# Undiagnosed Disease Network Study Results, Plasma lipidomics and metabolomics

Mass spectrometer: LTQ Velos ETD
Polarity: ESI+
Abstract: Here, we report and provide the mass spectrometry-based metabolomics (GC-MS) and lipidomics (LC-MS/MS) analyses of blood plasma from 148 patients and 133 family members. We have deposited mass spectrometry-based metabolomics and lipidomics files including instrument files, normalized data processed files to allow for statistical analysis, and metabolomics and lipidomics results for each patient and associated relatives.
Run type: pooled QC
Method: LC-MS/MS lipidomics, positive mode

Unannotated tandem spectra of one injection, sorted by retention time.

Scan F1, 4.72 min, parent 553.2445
123.140 ... 36 / 181.182 ... 36 / 253.179 ... 32 / 267.264 ... 68 / 307.143 ... 30 / 309.188 ... 55 / 323.253 ... 38 / 365.219 ... 56 / 423.191 ... 112 / 455.209 ... 38 / 465.290 ... 58 / 479.393 ... 36 / 491.698 ... 39 / 493.452 ... 91 / 495.206 ... 1000 / 509.334 ... 38 / 517.476 ... 39 / 534.529 ... 70 / 535.360 ... 176

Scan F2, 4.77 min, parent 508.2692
113.101 ... 112 / 122.040 ... 1000 / 123.071 ... 138 / 157.097 ... 143 / 169.131 ... 101 / 319.265 ... 115 / 333.209 ... 101 / 349.392 ... 94 / 377.222 ... 85 / 378.237 ... 117 / 393.387 ... 83 / 419.221 ... 131 / 420.349 ... 89 / 433.327 ... 98 / 445.288 ... 82 / 446.354 ... 162 / 447.449 ... 243 / 448.369 ... 202 / 450.322 ... 123 / 453.323 ... 91 / 464.362 ... 99 / 472.432 ... 89 / 473.284 ... 238 / 476.213 ... 94 / 489.480 ... 605 / 490.409 ... 610 / 491.253 ... 386 / 499.111 ... 115

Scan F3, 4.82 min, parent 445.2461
255.228 ... 68 / 265.334 ... 50 / 283.104 ... 47 / 291.289 ... 47 / 297.284 ... 58 / 299.191 ... 53 / 311.236 ... 106 / 327.178 ... 47 / 331.269 ... 50 / 337.368 ... 68 / 341.055 ... 61 / 347.224 ... 71 / 371.309 ... 55 / 382.182 ... 51 / 383.316 ... 84 / 385.124 ... 168 / 386.141 ... 47 / 387.336 ... 118 / 391.364 ... 51 / 399.267 ... 101 / 400.353 ... 50 / 401.410 ... 65 / 409.306 ... 175 / 410.305 ... 163 / 427.139 ... 1000 / 428.237 ... 491 / 429.097 ... 503 / 436.888 ... 156

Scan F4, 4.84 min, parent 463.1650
99.028 ... 54 / 115.067 ... 55 / 123.087 ... 64 / 157.165 ... 48 / 179.049 ... 86 / 189.039 ... 51 / 245.184 ... 49 / 253.102 ... 125 / 275.090 ... 454 / 333.266 ... 58 / 349.255 ... 76 / 351.103 ... 200 / 363.160 ... 97 / 369.765 ... 69 / 375.297 ... 83 / 377.366 ... 64 / 401.283 ... 76 / 403.279 ... 253 / 405.265 ... 116 / 407.101 ... 1000 / 417.418 ... 50 / 419.255 ... 61 / 427.237 ... 221 / 428.200 ... 153 / 444.271 ... 216 / 445.243 ... 985 / 446.263 ... 324 / 454.829 ... 75

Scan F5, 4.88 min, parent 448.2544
97.056 ... 70 / 99.125 ... 87 / 109.043 ... 61 / 111.083 ... 47 / 113.125 ... 70 / 115.067 ... 87 / 123.087 ... 79 / 125.108 ... 50 / 141.081 ... 63 / 156.992 ... 81 / 169.119 ... 143 / 204.172 ... 61 / 318.228 ... 174 / 347.151 ... 109 / 353.237 ... 127 / 354.210 ... 57 / 355.693 ... 1000 / 356.370 ... 41 / 371.200 ... 82 / 391.203 ... 150 / 392.252 ... 66 / 403.280 ... 94 / 411.419 ... 74 / 412.421 ... 43 / 413.331 ... 173 / 429.321 ... 172 / 430.374 ... 250 / 431.247 ... 567

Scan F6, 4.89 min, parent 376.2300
95.121 ... 43 / 97.101 ... 136 / 99.034 ... 466 / 101.076 ... 50 / 109.040 ... 47 / 113.031 ... 129 / 115.091 ... 60 / 123.107 ... 62 / 125.065 ... 51 / 127.121 ... 40 / 141.142 ... 85 / 151.102 ... 45 / 157.012 ... 573 / 169.119 ... 65 / 171.158 ... 42 / 299.186 ... 74 / 301.112 ... 41 / 313.209 ... 49 / 316.165 ... 62 / 319.172 ... 35 / 320.172 ... 67 / 330.987 ... 42 / 340.276 ... 47 / 341.158 ... 486 / 357.415 ... 48 / 358.294 ... 232 / 359.170 ... 1000 / 367.778 ... 42

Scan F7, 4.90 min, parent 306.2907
99.074 ... 53 / 101.137 ... 54 / 111.133 ... 51 / 113.129 ... 40 / 123.077 ... 47 / 157.002 ... 62 / 165.148 ... 42 / 169.212 ... 91 / 171.206 ... 48 / 183.199 ... 37 / 185.237 ... 56 / 190.139 ... 50 / 207.192 ... 70 / 215.079 ... 46 / 218.220 ... 51 / 227.202 ... 37 / 243.198 ... 188 / 247.193 ... 44 / 248.239 ... 68 / 253.214 ... 34 / 255.257 ... 54 / 260.259 ... 49 / 261.273 ... 54 / 271.243 ... 194 / 278.314 ... 39 / 287.302 ... 35 / 288.205 ... 698 / 289.095 ... 1000

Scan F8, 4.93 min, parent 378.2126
95.128 ... 137 / 99.051 ... 675 / 101.089 ... 259 / 111.118 ... 202 / 115.009 ... 423 / 123.142 ... 250 / 126.998 ... 71 / 141.106 ... 199 / 155.203 ... 85 / 157.135 ... 459 / 159.115 ... 97 / 171.162 ... 90 / 187.084 ... 106 / 193.082 ... 74 / 231.159 ... 122 / 247.271 ... 85 / 248.166 ... 283 / 290.247 ... 118 / 294.990 ... 95 / 311.311 ... 83 / 315.334 ... 93 / 317.715 ... 107 / 318.345 ... 193 / 332.297 ... 74 / 336.208 ... 73 / 343.242 ... 265 / 360.216 ... 846 / 361.129 ... 1000

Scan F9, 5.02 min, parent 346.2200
99.088 ... 33 / 113.027 ... 97 / 123.079 ... 32 / 283.151 ... 37 / 295.213 ... 55 / 311.201 ... 112 / 328.288 ... 150 / 329.156 ... 1000

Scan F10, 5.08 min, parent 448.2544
99.069 ... 35 / 123.071 ... 35 / 157.180 ... 37 / 169.099 ... 50 / 318.218 ... 72 / 347.223 ... 61 / 355.751 ... 1000 / 413.234 ... 74 / 429.378 ... 91 / 430.360 ... 117 / 431.290 ... 214

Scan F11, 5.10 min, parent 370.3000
85.056 ... 146 / 135.168 ... 37 / 157.093 ... 31 / 191.191 ... 132 / 209.189 ... 237 / 227.176 ... 40 / 243.224 ... 37 / 255.154 ... 46 / 310.232 ... 30 / 311.238 ... 1000 / 311.890 ... 31 / 324.339 ... 31 / 352.283 ... 84 / 353.195 ... 124

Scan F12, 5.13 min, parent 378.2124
95.089 ... 172 / 97.067 ... 537 / 99.119 ... 703 / 101.082 ... 409 / 109.146 ... 169 / 111.075 ... 344 / 113.076 ... 523 / 115.053 ... 639 / 123.154 ... 440 / 125.121 ... 130 / 141.093 ... 322 / 142.154 ... 184 / 153.143 ... 125 / 157.054 ... 432 / 159.142 ... 175 / 171.060 ... 355 / 243.191 ... 142 / 248.231 ... 460 / 287.158 ... 191 / 289.333 ... 126 / 290.199 ... 135 / 315.225 ... 155 / 318.140 ... 376 / 343.297 ... 282 / 359.389 ... 276 / 360.301 ... 1000 / 361.167 ... 896 / 369.404 ... 604

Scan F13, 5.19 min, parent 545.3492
211.216 ... 35 / 269.182 ... 40 / 311.191 ... 44 / 357.354 ... 41 / 397.152 ... 33 / 415.339 ... 74 / 436.890 ... 54 / 445.433 ... 100 / 457.318 ... 76 / 463.224 ... 55 / 465.975 ... 36 / 468.346 ... 43 / 472.554 ... 56 / 473.383 ... 36 / 478.266 ... 1000 / 479.255 ... 56 / 485.338 ... 83 / 486.353 ... 33 / 487.449 ... 73 / 488.191 ... 85 / 498.668 ... 73 / 499.487 ... 33 / 509.386 ... 62 / 510.393 ... 109 / 527.283 ... 419 / 528.284 ... 242 / 536.293 ... 176 / 536.970 ... 37

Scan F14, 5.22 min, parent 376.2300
95.122 ... 33 / 97.111 ... 138 / 99.055 ... 366 / 109.091 ... 46 / 111.045 ... 72 / 113.040 ... 120 / 115.146 ... 47 / 123.121 ... 61 / 125.155 ... 51 / 127.072 ... 42 / 141.111 ... 39 / 155.118 ... 33 / 157.025 ... 554 / 169.149 ... 78 / 181.193 ... 40 / 211.226 ... 35 / 215.219 ... 44 / 299.098 ... 93 / 316.100 ... 67 / 317.135 ... 38 / 319.162 ... 134 / 320.120 ... 288 / 325.239 ... 45 / 340.397 ... 43 / 341.160 ... 413 / 357.426 ... 58 / 358.293 ... 221 / 359.170 ... 1000

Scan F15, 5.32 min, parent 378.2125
85.054 ... 158 / 99.072 ... 615 / 101.071 ... 282 / 111.141 ... 203 / 113.121 ... 334 / 115.095 ... 478 / 121.109 ... 124 / 123.083 ... 277 / 137.098 ... 110 / 141.043 ... 246 / 153.156 ... 178 / 155.070 ... 140 / 157.125 ... 550 / 195.175 ... 107 / 231.221 ... 211 / 248.241 ... 196 / 290.312 ... 176 / 295.317 ... 106 / 315.232 ... 114 / 318.270 ... 167 / 320.198 ... 123 / 336.174 ... 161 / 342.238 ... 118 / 343.221 ... 213 / 359.346 ... 329 / 360.334 ... 917 / 361.221 ... 1000 / 369.288 ... 270

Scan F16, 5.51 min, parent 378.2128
85.120 ... 93 / 99.073 ... 633 / 101.098 ... 258 / 107.080 ... 87 / 111.065 ... 235 / 113.081 ... 266 / 115.052 ... 383 / 123.126 ... 357 / 137.079 ... 104 / 141.142 ... 163 / 155.057 ... 130 / 157.123 ... 500 / 159.183 ... 160 / 171.046 ... 159 / 180.778 ... 82 / 220.100 ... 88 / 248.182 ... 172 / 262.271 ... 154 / 289.176 ... 199 / 290.247 ... 96 / 318.144 ... 259 / 327.308 ... 115 / 334.273 ... 83 / 342.231 ... 105 / 343.177 ... 254 / 359.399 ... 438 / 360.270 ... 1000 / 361.232 ... 769

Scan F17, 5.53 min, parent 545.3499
133.086 ... 94 / 272.259 ... 750 / 273.262 ... 1000 / 274.265 ... 418

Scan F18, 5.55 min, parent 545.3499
272.255 ... 963 / 273.254 ... 1000 / 274.242 ... 150 / 444.131 ... 64 / 444.935 ... 183 / 458.991 ... 265 / 459.787 ... 51 / 478.169 ... 49 / 527.354 ... 40

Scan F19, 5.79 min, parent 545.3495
184.099 ... 200 / 185.051 ... 67 / 186.088 ... 48 / 273.216 ... 32 / 363.133 ... 33 / 415.306 ... 32 / 436.301 ... 126 / 444.499 ... 1000 / 445.337 ... 406 / 446.246 ... 106 / 454.289 ... 57 / 457.235 ... 33 / 469.311 ... 34 / 482.657 ... 56 / 487.322 ... 44 / 509.383 ... 31 / 510.255 ... 45 / 526.325 ... 109 / 527.335 ... 305 / 528.353 ... 82 / 536.189 ... 384 / 536.964 ... 90

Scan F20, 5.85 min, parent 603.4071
133.076 ... 44 / 177.174 ... 54 / 221.077 ... 33 / 265.181 ... 30 / 277.220 ... 154 / 279.096 ... 35 / 299.228 ... 32 / 321.189 ... 146 / 491.279 ... 233 / 515.357 ... 96 / 545.278 ... 1000 / 559.345 ... 98 / 585.376 ... 41

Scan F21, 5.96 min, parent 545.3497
184.175 ... 140 / 186.095 ... 49 / 196.006 ... 47 / 241.104 ... 55 / 328.357 ... 56 / 363.262 ... 75 / 371.203 ... 71 / 372.310 ... 50 / 399.320 ... 54 / 413.353 ... 50 / 415.307 ... 88 / 429.309 ... 75 / 441.280 ... 67 / 443.342 ... 74 / 445.244 ... 126 / 457.409 ... 52 / 474.070 ... 69 / 483.149 ... 179 / 485.260 ... 61 / 486.403 ... 61 / 487.283 ... 62 / 497.010 ... 48 / 499.190 ... 56 / 510.421 ... 149 / 526.503 ... 1000 / 527.380 ... 507 / 528.474 ... 195 / 536.194 ... 92

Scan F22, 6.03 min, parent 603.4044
501.009 ... 143 / 501.816 ... 31 / 510.026 ... 168 / 510.889 ... 41 / 536.758 ... 70 / 545.315 ... 1000 / 585.521 ... 63

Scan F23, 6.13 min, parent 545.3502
207.014 ... 113 / 215.187 ... 126 / 224.187 ... 116 / 227.113 ... 174 / 255.320 ... 121 / 269.302 ... 102 / 297.201 ... 131 / 326.114 ... 114 / 329.085 ... 146 / 353.282 ... 129 / 372.388 ... 179 / 389.338 ... 156 / 410.345 ... 174 / 441.379 ... 164 / 443.021 ... 191 / 451.666 ... 234 / 478.158 ... 157 / 485.348 ... 100 / 486.415 ... 192 / 487.338 ... 194 / 488.372 ... 111 / 497.381 ... 138 / 509.584 ... 158 / 510.439 ... 529 / 516.617 ... 103 / 526.592 ... 312 / 527.326 ... 806 / 528.418 ... 1000

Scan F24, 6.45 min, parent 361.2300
109.108 ... 94 / 149.158 ... 143 / 151.089 ... 65 / 177.215 ... 41 / 178.148 ... 38 / 185.146 ... 90 / 193.154 ... 49 / 203.177 ... 67 / 219.233 ... 76 / 230.277 ... 261 / 233.277 ... 57 / 245.272 ... 45 / 249.178 ... 127 / 259.080 ... 722 / 269.322 ... 59 / 272.297 ... 37 / 277.348 ... 92 / 285.784 ... 47 / 287.184 ... 112 / 301.132 ... 197 / 303.072 ... 108 / 315.299 ... 122 / 317.215 ... 84 / 319.174 ... 105 / 325.353 ... 143 / 333.144 ... 44 / 343.238 ... 1000 / 344.292 ... 483

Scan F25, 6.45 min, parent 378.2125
99.036 ... 682 / 101.091 ... 270 / 111.105 ... 199 / 113.139 ... 315 / 115.108 ... 370 / 141.138 ... 184 / 151.161 ... 82 / 153.172 ... 75 / 157.164 ... 390 / 159.151 ... 89 / 177.192 ... 138 / 191.226 ... 86 / 195.202 ... 99 / 243.199 ... 75 / 248.275 ... 236 / 275.269 ... 109 / 280.195 ... 111 / 289.286 ... 92 / 290.145 ... 100 / 300.261 ... 85 / 301.329 ... 86 / 318.209 ... 311 / 320.250 ... 127 / 341.991 ... 177 / 343.257 ... 205 / 359.384 ... 370 / 360.315 ... 979 / 361.249 ... 1000

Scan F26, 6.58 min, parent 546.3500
103.039 ... 38 / 104.107 ... 47 / 184.074 ... 1000 / 185.077 ... 364 / 186.078 ... 243 / 528.336 ... 54 / 546.348 ... 82

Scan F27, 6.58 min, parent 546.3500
184.109 ... 1000 / 185.050 ... 315 / 186.058 ... 115 / 527.393 ... 810 / 528.366 ... 660 / 529.381 ... 161

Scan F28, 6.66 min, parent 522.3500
104.107 ... 39 / 184.074 ... 1000 / 185.077 ... 391 / 186.078 ... 273 / 504.336 ... 31

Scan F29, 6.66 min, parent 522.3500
184.087 ... 1000 / 185.089 ... 402 / 186.079 ... 223 / 502.414 ... 39 / 503.431 ... 343 / 504.382 ... 988

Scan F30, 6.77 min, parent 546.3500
104.107 ... 422 / 105.110 ... 119 / 167.980 ... 32 / 184.073 ... 1000 / 185.077 ... 336 / 186.078 ... 177 / 485.204 ... 42 / 527.336 ... 45 / 528.334 ... 75 / 546.345 ... 148
